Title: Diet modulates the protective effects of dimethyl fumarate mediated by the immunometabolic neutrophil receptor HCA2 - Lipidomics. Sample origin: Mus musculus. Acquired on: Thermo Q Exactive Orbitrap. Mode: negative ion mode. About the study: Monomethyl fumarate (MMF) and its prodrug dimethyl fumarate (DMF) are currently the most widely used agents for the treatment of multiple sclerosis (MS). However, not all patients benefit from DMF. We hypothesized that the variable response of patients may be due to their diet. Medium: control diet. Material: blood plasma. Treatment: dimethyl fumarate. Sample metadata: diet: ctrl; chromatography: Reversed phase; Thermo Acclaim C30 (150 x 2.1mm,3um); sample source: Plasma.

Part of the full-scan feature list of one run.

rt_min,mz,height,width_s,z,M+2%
5.04,618.271,8.0e4,12,-,-
5.04,863.200,7.7e4,12,-,-
5.04,985.244,6.2e4,13,-,-
5.04,297.243,6.2e4,15,-,-
5.04,549.266,5.4e4,10,-,-
5.06,1009.206,2.6e5,13,1,-
5.06,595.263,2.4e5,10,1,-
5.06,663.250,1.7e5,9,-,-
5.06,659.239,1.6e5,12,-,-
5.06,1361.523,1.5e5,7,-,-
5.06,887.246,1.4e5,9,-,-
5.06,344.998,1.3e5,10,-,-
5.06,459.328,1.3e5,22,1,-
5.06,999.176,1.0e5,12,-,-
5.06,487.379,7.9e4,12,-,-
5.06,985.607,5.9e4,12,-,-
5.10,955.233,6.5e4,13,-,-
5.10,615.295,5.2e4,12,-,-
5.12,593.479,2.7e5,14,1,-
5.12,573.341,8.9e4,7,-,-
5.12,615.461,8.9e4,16,-,-
5.12,621.437,8.3e4,9,-,-
5.15,752.515,1.5e5,9,-,-
5.15,577.375,7.5e4,9,-,-
5.15,552.363,6.2e4,7,-,-
5.20,862.607,1.5e5,9,1,-
5.22,1005.634,6.8e4,9,1,-
5.22,641.447,5.3e4,9,1,-
5.22,440.081,4.3e4,32,-,-
5.25,978.597,3.9e5,9,1,24
5.25,722.505,2.6e5,9,1,-
5.25,937.584,6.2e4,8,1,-
5.25,550.352,5.7e4,9,-,-
5.25,520.378,5.1e4,12,-,-
5.27,748.521,6.0e4,11,-,-
5.27,580.399,4.2e4,13,-,-
5.27,496.949,4.0e4,14,-,-
5.29,467.321,7.0e5,8,1,4
5.29,508.357,9.2e4,14,1,-
5.29,535.308,5.9e4,8,-,-
5.29,591.391,4.5e4,8,-,-
5.32,547.308,4.2e5,9,1,-
5.32,683.284,1.3e5,9,1,-
5.32,751.271,1.2e5,9,1,-
5.32,537.279,8.4e4,9,1,-
5.32,591.335,8.3e4,8,-,-
5.32,887.247,8.0e4,9,-,-
5.32,955.235,7.3e4,8,1,-
5.32,482.318,6.9e4,8,-,-
5.32,1023.222,4.2e4,9,-,-
5.35,564.299,2.1e5,9,1,-
5.35,615.296,1.5e5,9,1,-
5.35,610.410,8.7e4,9,1,-
5.35,550.388,8.3e4,8,1,-
5.35,819.259,8.2e4,9,1,-
5.35,608.431,6.8e4,11,-,-
5.35,548.410,6.8e4,13,1,-
5.35,518.363,5.5e4,9,-,-
5.35,472.347,5.4e4,9,-,-
5.35,632.925,4.7e4,32,-,-
5.39,492.347,4.4e5,9,1,-
5.39,522.394,2.8e5,12,1,-
5.39,582.416,2.3e5,11,1,-
5.39,552.368,5.4e4,13,-,-
5.42,422.307,1.3e5,9,1,-
5.42,446.332,5.4e4,9,-,-
5.45,509.331,6.7e4,12,1,-
5.50,494.363,3.2e5,10,1,5
5.50,463.323,4.7e4,8,1,-
5.50,480.311,4.1e4,11,-,-
5.58,427.323,7.7e4,9,1,-
5.66,522.373,7.3e4,8,-,-
5.66,929.522,4.7e4,9,1,-
5.68,561.324,2.5e5,9,1,-
5.68,578.314,1.6e5,7,-,-
5.68,818.557,1.5e5,22,-,-
5.68,866.557,1.0e5,14,1,-
5.68,629.311,6.4e4,7,-,-
5.71,605.407,5.9e5,11,1,-
5.71,556.380,2.9e5,11,-,-
5.71,588.431,2.1e5,14,1,-
5.71,830.524,1.7e5,12,-,-
5.71,673.395,1.7e5,7,-,-
5.74,1076.458,3.6e5,9,1,-
5.74,923.507,2.4e5,11,1,-
5.74,1212.432,1.9e5,7,-,-
5.74,851.630,1.3e5,9,-,-
5.74,344.005,6.3e4,15,-,-
5.74,460.330,4.7e4,15,-,-
5.78,940.483,7.6e5,11,1,13
5.78,1008.470,5.7e5,11,1,21
5.78,821.499,3.5e5,11,1,-
5.78,1144.446,3.1e5,9,1,-
5.78,794.480,2.4e5,9,-,-
5.78,656.887,1.8e5,18,-,-
5.78,848.534,1.8e5,9,-,-
5.78,1066.429,1.5e5,9,-,-
5.78,862.468,1.2e5,11,-,-
5.78,998.443,1.0e5,11,-,-
5.78,1158.461,9.2e4,9,-,-
